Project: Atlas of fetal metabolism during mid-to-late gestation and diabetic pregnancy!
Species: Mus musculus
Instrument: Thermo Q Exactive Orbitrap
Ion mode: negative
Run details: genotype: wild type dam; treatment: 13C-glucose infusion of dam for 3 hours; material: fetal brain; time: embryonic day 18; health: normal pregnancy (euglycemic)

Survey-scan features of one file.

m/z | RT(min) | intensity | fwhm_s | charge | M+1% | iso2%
213.021 | 1.87 | 5.1e4 | 12 | - | - | -
99.043 | 1.87 | 5.0e4 | 24 | - | - | -
227.127 | 1.87 | 4.1e4 | 18 | - | - | -
113.059 | 1.87 | 3.9e4 | 72 | - | - | -
229.154 | 1.92 | 1.7e5 | 9 | - | - | -
916.466 | 1.92 | 1.3e5 | 18 | 2 | 86 | -
127.075 | 1.92 | 1.2e5 | 18 | - | - | -
903.458 | 1.92 | 1.0e5 | 18 | 2 | 112 | -
218.048 | 1.92 | 9.5e4 | 15 | - | - | -
182.987 | 1.92 | 8.1e4 | 89 | - | - | -
188.037 | 1.92 | 7.7e4 | 9 | - | - | -
226.143 | 1.92 | 7.5e4 | 18 | - | - | -
182.954 | 1.92 | 6.9e4 | 15 | - | - | -
313.117 | 1.92 | 5.7e4 | 12 | - | - | -
145.085 | 1.92 | 5.7e4 | 12 | - | - | -
213.112 | 1.92 | 4.8e4 | 21 | - | - | -
241.106 | 1.92 | 4.5e4 | 15 | - | - | -
243.122 | 1.92 | 4.1e4 | 12 | - | - | -
197.080 | 1.92 | 3.8e4 | 12 | - | - | -
186.075 | 1.92 | 3.3e4 | 15 | - | - | -
173.044 | 1.92 | 2.6e4 | 163 | - | - | -
172.132 | 1.97 | 1.9e5 | 9 | - | - | -
183.101 | 1.97 | 1.5e5 | 15 | - | - | -
214.143 | 1.97 | 1.3e5 | 15 | - | - | -
157.085 | 1.97 | 1.3e5 | 21 | - | - | -
189.111 | 1.97 | 1.2e5 | 12 | - | - | -
200.127 | 1.97 | 7.7e4 | 34 | - | - | -
187.096 | 1.97 | 7.1e4 | 40 | - | - | -
213.159 | 1.97 | 6.8e4 | 15 | - | - | -
201.111 | 1.97 | 6.4e4 | 34 | - | - | -
185.080 | 1.97 | 5.8e4 | 46 | - | - | -
169.085 | 1.97 | 5.4e4 | 34 | - | - | -
175.096 | 1.97 | 5.3e4 | 16 | - | - | -
155.069 | 1.97 | 4.3e4 | 27 | - | - | -
93.033 | 1.97 | 4.2e4 | 127 | - | - | -
227.091 | 1.97 | 3.8e4 | 40 | - | - | -
347.221 | 1.97 | 3.7e4 | 24 | - | - | -
213.076 | 1.97 | 3.4e4 | 138 | - | - | -
240.122 | 1.97 | 3.2e4 | 19 | - | - | -
216.086 | 1.97 | 2.6e4 | 19 | - | - | -
172.096 | 2.02 | 2.0e5 | 13 | - | - | -
254.696 | 2.02 | 1.9e5 | 10 | - | - | -
145.049 | 2.02 | 1.7e5 | 51 | - | - | -
116.927 | 2.02 | 1.6e5 | 22 | - | - | -
222.025 | 2.02 | 1.5e5 | 13 | - | - | -
113.023 | 2.02 | 1.2e5 | 42 | - | - | -
159.064 | 2.02 | 1.0e5 | 25 | - | - | -
173.080 | 2.02 | 7.4e4 | 31 | - | - | -
233.101 | 2.02 | 6.9e4 | 18 | - | - | -
215.091 | 2.02 | 4.6e4 | 44 | - | - | -
242.138 | 2.02 | 4.5e4 | 13 | - | - | -
227.138 | 2.02 | 4.2e4 | 22 | - | - | -
201.075 | 2.02 | 4.1e4 | 60 | - | - | -
216.122 | 2.02 | 4.1e4 | 13 | - | - | -
170.080 | 2.02 | 4.1e4 | 32 | - | - | -
310.128 | 2.02 | 4.0e4 | 22 | - | - | -
244.117 | 2.02 | 3.0e4 | 37 | - | - | -
187.059 | 2.02 | 3.0e4 | 79 | - | - | -
229.107 | 2.02 | 2.7e4 | 22 | - | - | -
243.086 | 2.02 | 2.7e4 | 66 | - | - | -
235.120 | 2.02 | 2.7e4 | 13 | - | - | -
215.054 | 2.02 | 2.4e4 | 29 | - | - | -
188.091 | 2.08 | 1.4e5 | 35 | 1 | 14 | -
140.070 | 2.08 | 7.8e4 | 62 | - | - | -
201.123 | 2.08 | 7.5e4 | 40 | - | - | -
139.005 | 2.08 | 5.4e4 | 94 | - | - | -
156.065 | 2.08 | 5.1e4 | 50 | - | - | -
253.085 | 2.08 | 4.7e4 | 273 | - | - | -
191.101 | 2.08 | 2.5e4 | 22 | - | - | -
249.087 | 2.08 | 2.1e4 | 26 | - | - | -
172.990 | 2.13 | 1.4e5 | 16 | - | - | -
184.060 | 2.13 | 7.3e4 | 80 | - | - | -
118.049 | 2.13 | 6.4e4 | 74 | - | - | -
168.056 | 2.13 | 2.6e4 | 259 | - | - | -
192.101 | 2.13 | 1.7e4 | 64 | - | - | -
253.079 | 2.13 | 1.6e4 | 86 | - | - | -
904.547 | 2.13 | 1.3e4 | 19 | - | - | -
115.038 | 2.19 | 1.5e5 | 99 | - | - | -
242.006 | 2.19 | 7.9e4 | 16 | - | - | -
150.002 | 2.19 | 5.3e4 | 19 | - | - | -
178.016 | 2.19 | 4.2e4 | 19 | - | - | -
206.021 | 2.19 | 3.6e4 | 22 | - | - | -
210.079 | 2.19 | 3.4e4 | 256 | - | - | -
214.986 | 2.19 | 2.9e4 | 16 | - | - | -
126.000 | 2.19 | 2.9e4 | 29 | - | - | -
349.115 | 2.19 | 2.8e4 | 16 | - | - | -
229.070 | 2.19 | 1.3e4 | 19 | - | - | -
91.020 | 2.24 | 1.6e5 | 41 | - | - | -
166.027 | 2.24 | 1.6e4 | 32 | - | - | -
231.133 | 2.29 | 4.3e4 | 51 | - | - | -
149.026 | 2.29 | 3.5e4 | 35 | - | - | -
188.033 | 2.29 | 3.2e4 | 48 | - | - | -
184.950 | 2.29 | 2.2e4 | 35 | - | - | -
206.138 | 2.29 | 1.9e4 | 25 | - | - | -
466.185 | 2.29 | 1.8e4 | 16 | - | - | -
204.122 | 2.29 | 1.8e4 | 32 | - | - | -
171.112 | 2.29 | 1.6e4 | 25 | - | - | -
111.043 | 2.29 | 1.3e4 | 70 | - | - | -
296.081 | 2.34 | 7.8e4 | 35 | - | - | -
232.117 | 2.34 | 3.3e4 | 54 | - | - | -
421.166 | 2.34 | 2.5e4 | 151 | - | - | -
209.089 | 2.34 | 2.2e4 | 83 | - | - | -
77.038 | 2.34 | 2.0e4 | 32 | - | - | -
74.992 | 2.34 | 1.3e4 | 64 | - | - | -
221.181 | 2.34 | 1.2e4 | 86 | - | - | -
121.013 | 2.39 | 6.5e4 | 32 | - | - | -
121.032 | 2.39 | 5.4e4 | 38 | - | - | -
121.010 | 2.39 | 2.4e4 | 22 | - | - | -
174.021 | 2.39 | 1.8e4 | 35 | - | - | -
121.019 | 2.39 | 1.6e4 | 32 | - | - | -
112.997 | 2.39 | 1.5e4 | 100 | - | - | -
176.037 | 2.45 | 1.9e5 | 45 | 1 | 13 | 5
188.985 | 2.45 | 1.5e5 | 19 | - | - | -
99.007 | 2.45 | 3.4e4 | 125 | - | - | -
127.049 | 2.45 | 2.9e4 | 45 | - | - | -
166.060 | 2.45 | 2.3e4 | 19 | - | - | -
184.953 | 2.45 | 1.8e4 | 87 | - | - | -
146.026 | 2.45 | 1.7e4 | 35 | - | - | -
140.964 | 2.45 | 1.6e4 | 96 | - | - | -
125.898 | 2.45 | 1.3e4 | 19 | - | - | -
133.085 | 2.45 | 1.0e4 | 35 | - | - | -
182.956 | 2.50 | 7.5e4 | 77 | - | - | -
411.186 | 2.50 | 5.4e4 | 32 | - | - | -
114.934 | 2.50 | 3.0e4 | 45 | - | - | -
166.956 | 2.50 | 2.8e4 | 141 | - | - | -
121.064 | 2.50 | 2.7e4 | 32 | - | - | -
279.055 | 2.50 | 1.5e4 | 26 | - | - | -
285.071 | 2.50 | 1.5e4 | 19 | - | - | -
361.044 | 2.50 | 1.5e4 | 45 | - | - | -
287.991 | 2.50 | 1.0e4 | 29 | - | - | -
121.039 | 2.56 | 1.7e5 | 29 | 1 | 7 | -
277.058 | 2.56 | 4.5e4 | 32 | - | - | -
116.958 | 2.56 | 4.5e4 | 292 | - | - | -
312.009 | 2.56 | 4.3e4 | 83 | - | - | -
215.046 | 2.56 | 4.0e4 | 96 | - | - | -
132.928 | 2.56 | 2.3e4 | 45 | - | - | -
263.063 | 2.56 | 1.7e4 | 29 | - | - | -
479.212 | 2.56 | 1.5e4 | 29 | - | - | -
103.013 | 2.56 | 1.2e4 | 87 | - | - | -
171.959 | 2.56 | 9.2e3 | 23 | - | - | -
130.929 | 2.61 | 4.7e4 | 55 | - | - | -
121.031 | 2.61 | 2.4e4 | 42 | - | - | -
166.060 | 2.61 | 2.2e4 | 19 | - | - | -
116.933 | 2.61 | 1.5e4 | 58 | - | - | -
709.013 | 2.61 | 1.4e4 | 19 | - | - | -
254.069 | 2.61 | 1.2e4 | 99 | - | - | -
527.130 | 2.61 | 1.1e4 | 32 | - | - | -
168.029 | 2.61 | 1.0e4 | 42 | - | - | -
250.035 | 2.66 | 1.5e5 | 145 | - | - | -
304.077 | 2.66 | 6.3e4 | 32 | - | - | -
184.966 | 2.66 | 6.2e4 | 93 | - | - | -
242.981 | 2.66 | 4.3e4 | 42 | - | - | -
121.012 | 2.66 | 3.5e4 | 29 | - | - | -
182.996 | 2.66 | 2.4e4 | 35 | - | - | -
154.035 | 2.66 | 1.3e4 | 67 | - | - | -
212.022 | 2.66 | 1.1e4 | 16 | - | - | -
399.122 | 2.66 | 1.1e4 | 32 | - | - | -
151.049 | 2.72 | 1.2e5 | 29 | - | - | -
197.021 | 2.72 | 6.2e4 | 35 | - | - | -
290.028 | 2.72 | 5.3e4 | 93 | - | - | -
100.021 | 2.72 | 3.1e4 | 55 | - | - | -
144.011 | 2.72 | 3.0e4 | 45 | - | - | -
166.045 | 2.72 | 2.4e4 | 57 | - | - | -
138.940 | 2.72 | 2.1e4 | 128 | - | - | -
266.009 | 2.72 | 2.0e4 | 103 | - | - | -
436.101 | 2.72 | 1.9e4 | 19 | - | - | -
377.981 | 2.72 | 1.8e4 | 73 | - | - | -
231.076 | 2.72 | 1.4e4 | 42 | - | - | -
255.046 | 2.72 | 1.1e4 | 19 | - | - | -
226.952 | 2.72 | 1.0e4 | 71 | - | - | -
122.071 | 2.72 | 9.2e3 | 13 | - | - | -
177.021 | 2.77 | 1.1e5 | 35 | 1 | 10 | -
377.140 | 2.77 | 6.7e4 | 96 | 1 | 14 | -
355.096 | 2.77 | 3.8e4 | 93 | - | - | -
105.934 | 2.77 | 2.7e4 | 51 | - | - | -
138.054 | 2.77 | 2.3e4 | 51 | - | - | -
172.060 | 2.77 | 2.0e4 | 77 | - | - | -
156.941 | 2.77 | 1.9e4 | 100 | - | - | -
103.918 | 2.77 | 1.7e4 | 22 | - | - | -
188.001 | 2.77 | 1.7e4 | 16 | - | - | -
268.070 | 2.77 | 1.6e4 | 93 | - | - | -
125.898 | 2.77 | 1.4e4 | 54 | - | - | -
134.863 | 2.77 | 1.1e4 | 26 | - | - | -
163.075 | 2.77 | 1.1e4 | 19 | - | - | -
189.058 | 2.77 | 9.3e3 | 23 | - | - | -
113.034 | 2.82 | 1.2e5 | 29 | - | - | -
172.956 | 2.82 | 1.2e5 | 83 | - | - | -
122.966 | 2.82 | 8.3e4 | 145 | - | - | -
188.938 | 2.82 | 5.3e4 | 90 | - | - | -
187.107 | 2.82 | 3.9e4 | 76 | - | - | -
272.017 | 2.82 | 3.8e4 | 86 | - | - | -
140.976 | 2.82 | 3.6e4 | 109 | - | - | -
199.016 | 2.82 | 3.1e4 | 25 | - | - | -
258.145 | 2.82 | 2.1e4 | 61 | - | - | -
151.005 | 2.82 | 1.6e4 | 51 | - | - | -
154.945 | 2.82 | 1.5e4 | 90 | - | - | -
211.036 | 2.82 | 1.3e4 | 35 | - | - | -
288.056 | 2.82 | 1.2e4 | 74 | - | - | -
185.027 | 2.82 | 1.1e4 | 29 | - | - | -
273.075 | 2.82 | 1.0e4 | 45 | - | - | -
206.045 | 2.88 | 1.8e5 | 141 | 1 | 6 | -
217.118 | 2.88 | 9.7e4 | 45 | - | - | -
204.032 | 2.88 | 1.9e4 | 45 | - | - | -
343.062 | 2.88 | 1.8e4 | 76 | - | - | -
175.060 | 2.88 | 1.6e4 | 51 | - | - | -
278.113 | 2.88 | 1.6e4 | 51 | - | - | -
173.956 | 2.88 | 1.5e4 | 54 | - | - | -
320.894 | 2.88 | 1.3e4 | 58 | - | - | -
244.904 | 2.88 | 1.2e4 | 48 | - | - | -
277.118 | 2.88 | 1.1e4 | 32 | - | - | -
358.140 | 2.88 | 1.0e4 | 42 | - | - | -
192.032 | 2.93 | 3.6e4 | 42 | - | - | -
168.998 | 2.93 | 3.2e4 | 38 | - | - | -
218.999 | 2.93 | 3.1e4 | 45 | - | - | -
182.979 | 2.93 | 2.8e4 | 90 | - | - | -
204.912 | 2.93 | 2.8e4 | 90 | - | - | -
220.934 | 2.93 | 2.6e4 | 103 | - | - | -
228.930 | 2.93 | 2.5e4 | 87 | - | - | -
284.087 | 2.93 | 2.1e4 | 45 | - | - | -
152.045 | 2.93 | 2.0e4 | 35 | - | - | -
215.102 | 2.93 | 2.0e4 | 55 | - | - | -
167.044 | 2.93 | 1.8e4 | 51 | - | - | -
126.054 | 2.93 | 1.6e4 | 112 | - | - | -
89.050 | 2.93 | 1.1e4 | 32 | - | - | -
166.110 | 2.93 | 1.1e4 | 38 | - | - | -
251.164 | 2.93 | 1.1e4 | 77 | - | - | -
361.149 | 2.93 | 1.0e4 | 13 | - | - | -
134.971 | 2.93 | 1.0e4 | 38 | - | - | -
217.002 | 2.99 | 1.0e5 | 41 | - | - | -
133.990 | 2.99 | 8.8e4 | 29 | - | - | -
197.962 | 2.99 | 3.8e4 | 22 | - | - | -
397.170 | 2.99 | 3.7e4 | 26 | - | - | -
182.929 | 2.99 | 3.7e4 | 26 | - | - | -
243.133 | 2.99 | 3.6e4 | 90 | - | - | -
166.059 | 2.99 | 2.2e4 | 35 | - | - | -
206.948 | 2.99 | 2.1e4 | 87 | - | - | -
160.096 | 2.99 | 1.7e4 | 58 | - | - | -
230.138 | 2.99 | 1.6e4 | 48 | - | - | -
292.139 | 2.99 | 1.5e4 | 38 | - | - | -
119.070 | 2.99 | 1.5e4 | 19 | - | - | -
195.049 | 2.99 | 1.2e4 | 51 | - | - | -
199.959 | 2.99 | 1.1e4 | 22 | - | - | -
265.040 | 2.99 | 1.1e4 | 16 | - | - | -
180.065 | 2.99 | 1.1e4 | 45 | - | - | -
290.061 | 3.04 | 6.3e4 | 32 | - | - | -
263.043 | 3.04 | 3.5e4 | 29 | - | - | -
223.074 | 3.04 | 3.5e4 | 45 | - | - | -
460.191 | 3.04 | 2.5e4 | 22 | - | - | -
438.153 | 3.04 | 1.8e4 | 29 | - | - | -
100.039 | 3.04 | 1.8e4 | 96 | - | - | -
465.196 | 3.04 | 1.6e4 | 26 | - | - | -
314.134 | 3.04 | 1.4e4 | 45 | - | - | -
164.985 | 3.04 | 1.3e4 | 16 | - | - | -
94.991 | 3.04 | 1.0e4 | 19 | - | - | -
255.096 | 3.04 | 1.0e4 | 32 | - | - | -
446.175 | 3.09 | 1.6e5 | 32 | 1 | 20 | -
182.935 | 3.09 | 6.6e4 | 90 | - | - | -
218.067 | 3.09 | 4.3e4 | 35 | - | - | -
158.044 | 3.09 | 2.9e4 | 61 | - | - | -
249.048 | 3.09 | 2.2e4 | 26 | - | - | -
390.096 | 3.09 | 1.4e4 | 16 | - | - | -
178.071 | 3.09 | 1.1e4 | 76 | - | - | -
149.045 | 3.14 | 6.1e4 | 42 | - | - | -
255.087 | 3.14 | 3.6e4 | 48 | - | - | -
252.086 | 3.14 | 3.6e4 | 48 | - | - | -
254.079 | 3.14 | 2.9e4 | 51 | - | - | -
281.088 | 3.14 | 2.6e4 | 38 | - | - | -
310.114 | 3.14 | 2.4e4 | 42 | - | - | -
186.148 | 3.14 | 1.7e4 | 41 | - | - | -
261.042 | 3.14 | 1.6e4 | 38 | - | - | -
88.002 | 3.14 | 1.5e4 | 103 | - | - | -
96.991 | 3.14 | 1.0e4 | 45 | - | - | -
218.138 | 3.20 | 4.8e4 | 42 | - | - | -
218.093 | 3.20 | 4.0e4 | 42 | - | - | -
259.013 | 3.20 | 2.6e4 | 52 | - | - | -
481.175 | 3.20 | 1.5e4 | 29 | - | - | -
110.005 | 3.20 | 1.4e4 | 25 | - | - | -
381.131 | 3.20 | 1.1e4 | 25 | - | - | -
336.897 | 3.20 | 1.1e4 | 52 | - | - | -
325.106 | 3.20 | 9.5e3 | 32 | - | - | -
262.066 | 3.25 | 7.5e4 | 42 | 1 | 11 | -
451.171 | 3.25 | 4.9e4 | 42 | - | - | -
163.070 | 3.25 | 4.7e4 | 45 | - | - | -
146.080 | 3.25 | 4.0e4 | 51 | - | - | -
222.076 | 3.25 | 3.2e4 | 51 | - | - | -
256.058 | 3.25 | 2.8e4 | 48 | - | - | -
179.033 | 3.25 | 2.6e4 | 48 | - | - | -
219.099 | 3.25 | 2.2e4 | 51 | - | - | -
182.044 | 3.25 | 2.1e4 | 42 | - | - | -
344.144 | 3.25 | 1.5e4 | 58 | - | - | -
429.126 | 3.25 | 1.3e4 | 26 | - | - | -
184.936 | 3.25 | 1.0e4 | 29 | - | - | -
303.079 | 3.25 | 1.0e4 | 13 | - | - | -
189.130 | 3.25 | 9.8e3 | 64 | - | - | -
429.189 | 3.30 | 1.2e5 | 45 | 1 | 19 | -
132.011 | 3.30 | 5.9e4 | 39 | - | - | -
163.016 | 3.30 | 5.8e4 | 32 | - | - | -
198.953 | 3.30 | 5.2e4 | 176 | - | - | -
218.091 | 3.30 | 5.1e4 | 51 | - | - | -
309.111 | 3.30 | 4.9e4 | 55 | - | - | -
298.912 | 3.30 | 2.6e4 | 100 | - | - | -
218.076 | 3.30 | 2.3e4 | 45 | - | - | -
171.076 | 3.30 | 2.3e4 | 80 | - | - | -
197.956 | 3.30 | 1.4e4 | 77 | - | - | -
392.118 | 3.30 | 1.4e4 | 26 | - | - | -
151.011 | 3.30 | 1.3e4 | 13 | - | - | -
640.275 | 3.30 | 1.2e4 | 32 | - | - | -
195.032 | 3.30 | 1.2e4 | 23 | - | - | -
200.002 | 3.30 | 1.2e4 | 64 | - | - | -
256.076 | 3.30 | 1.1e4 | 26 | - | - | -
221.117 | 3.30 | 1.0e4 | 32 | - | - | -
237.054 | 3.30 | 9.6e3 | 19 | - | - | -
281.097 | 3.36 | 1.5e5 | 55 | 1 | 9 | -
215.066 | 3.36 | 1.0e5 | 48 | 1 | 26 | 24
212.001 | 3.36 | 9.5e4 | 23 | - | - | -
392.066 | 3.36 | 9.1e4 | 38 | 1 | 16 | -
322.075 | 3.36 | 6.7e4 | 51 | - | - | -
459.193 | 3.36 | 4.0e4 | 35 | - | - | -
266.088 | 3.36 | 3.7e4 | 39 | - | - | -
400.052 | 3.36 | 3.7e4 | 48 | - | - | -
456.233 | 3.36 | 3.4e4 | 42 | - | - | -
346.047 | 3.36 | 1.9e4 | 39 | - | - | -
485.197 | 3.36 | 1.8e4 | 16 | - | - | -
321.079 | 3.36 | 1.8e4 | 45 | - | - | -
407.145 | 3.36 | 1.7e4 | 42 | - | - | -
278.040 | 3.36 | 1.6e4 | 32 | - | - | -
236.003 | 3.36 | 1.4e4 | 48 | - | - | -
136.006 | 3.36 | 1.3e4 | 26 | - | - | -
473.153 | 3.36 | 1.2e4 | 29 | - | - | -
72.968 | 3.36 | 1.0e4 | 19 | - | - | -
132.028 | 3.36 | 1.0e4 | 29 | - | - | -
193.049 | 3.36 | 1.0e4 | 39 | - | - | -
399.055 | 3.36 | 9.3e3 | 23 | - | - | -
73.028 | 3.41 | 1.3e5 | 81 | - | - | -
218.113 | 3.41 | 4.8e4 | 51 | - | - | -
218.016 | 3.41 | 2.9e4 | 51 | - | - | -
218.189 | 3.41 | 2.9e4 | 26 | - | - | -
207.086 | 3.41 | 2.8e4 | 36 | - | - | -
182.929 | 3.41 | 2.8e4 | 29 | - | - | -
276.930 | 3.41 | 2.5e4 | 160 | - | - | -
166.060 | 3.41 | 2.1e4 | 61 | - | - | -
182.976 | 3.41 | 2.0e4 | 106 | - | - | -
218.116 | 3.41 | 1.8e4 | 32 | - | - | -
218.058 | 3.41 | 1.7e4 | 38 | - | - | -
218.120 | 3.41 | 1.7e4 | 51 | - | - | -
445.197 | 3.41 | 1.5e4 | 39 | - | - | -
165.054 | 3.41 | 1.5e4 | 32 | - | - | -
244.098 | 3.41 | 1.4e4 | 39 | - | - | -
138.986 | 3.41 | 1.3e4 | 103 | - | - | -
88.010 | 3.41 | 1.2e4 | 29 | - | - | -
242.175 | 3.41 | 9.8e3 | 38 | - | - | -
142.994 | 3.41 | 9.2e3 | 48 | - | - | -
188.055 | 3.46 | 7.7e4 | 90 | - | - | -
180.040 | 3.46 | 4.0e4 | 42 | - | - | -
257.076 | 3.46 | 3.4e4 | 36 | - | - | -
225.086 | 3.46 | 1.6e4 | 77 | - | - | -
218.124 | 3.46 | 1.4e4 | 23 | - | - | -
435.196 | 3.46 | 1.2e4 | 20 | - | - | -
107.048 | 3.46 | 1.1e4 | 77 | - | - | -
177.090 | 3.46 | 1.1e4 | 93 | - | - | -
256.092 | 3.51 | 4.0e4 | 36 | - | - | -
185.055 | 3.51 | 1.2e4 | 68 | - | - | -
71.048 | 3.51 | 1.1e4 | 29 | - | - | -
180.032 | 3.57 | 1.0e5 | 45 | - | - | -
88.039 | 3.57 | 6.4e4 | 67 | - | - | -
243.079 | 3.57 | 3.6e4 | 42 | - | - | -
167.014 | 3.57 | 2.6e4 | 26 | - | - | -
133.059 | 3.57 | 2.4e4 | 39 | - | - | -
430.094 | 3.57 | 2.1e4 | 23 | - | - | -
167.052 | 3.57 | 2.0e4 | 23 | - | - | -
120.995 | 3.57 | 1.9e4 | 29 | - | - | -
184.968 | 3.57 | 1.6e4 | 23 | - | - | -
161.080 | 3.57 | 1.5e4 | 32 | - | - | -
250.977 | 3.57 | 1.4e4 | 36 | - | - | -
172.140 | 3.57 | 1.4e4 | 74 | - | - | -
164.001 | 3.63 | 1.6e5 | 36 | - | - | -
408.113 | 3.63 | 5.7e4 | 26 | - | - | -
166.023 | 3.63 | 5.5e4 | 29 | - | - | -
144.028 | 3.63 | 5.2e4 | 55 | - | - | -
210.984 | 3.63 | 5.0e4 | 49 | - | - | -
400.089 | 3.63 | 4.8e4 | 62 | - | - | -
394.090 | 3.63 | 4.7e4 | 26 | - | - | -
407.108 | 3.63 | 3.9e4 | 26 | - | - | -
131.052 | 3.63 | 3.1e4 | 42 | - | - | -
185.012 | 3.63 | 2.8e4 | 52 | - | - | -
110.974 | 3.63 | 2.2e4 | 20 | - | - | -
193.026 | 3.63 | 2.0e4 | 39 | - | - | -
86.023 | 3.63 | 1.6e4 | 106 | - | - | -
370.953 | 3.63 | 1.4e4 | 26 | - | - | -
379.013 | 3.68 | 7.1e4 | 32 | 1 | 18 | -
144.065 | 3.68 | 4.2e4 | 55 | - | - | -
132.056 | 3.68 | 3.2e4 | 45 | - | - | -
166.007 | 3.68 | 2.4e4 | 26 | - | - | -
174.054 | 3.68 | 2.2e4 | 29 | - | - | -
378.009 | 3.68 | 2.2e4 | 26 | - | - | -
306.025 | 3.68 | 2.2e4 | 26 | - | - | -
489.100 | 3.68 | 1.9e4 | 13 | - | - | -
409.127 | 3.68 | 1.9e4 | 32 | - | - | -
301.071 | 3.68 | 1.8e4 | 13 | - | - | -
184.930 | 3.68 | 1.8e4 | 39 | - | - | -
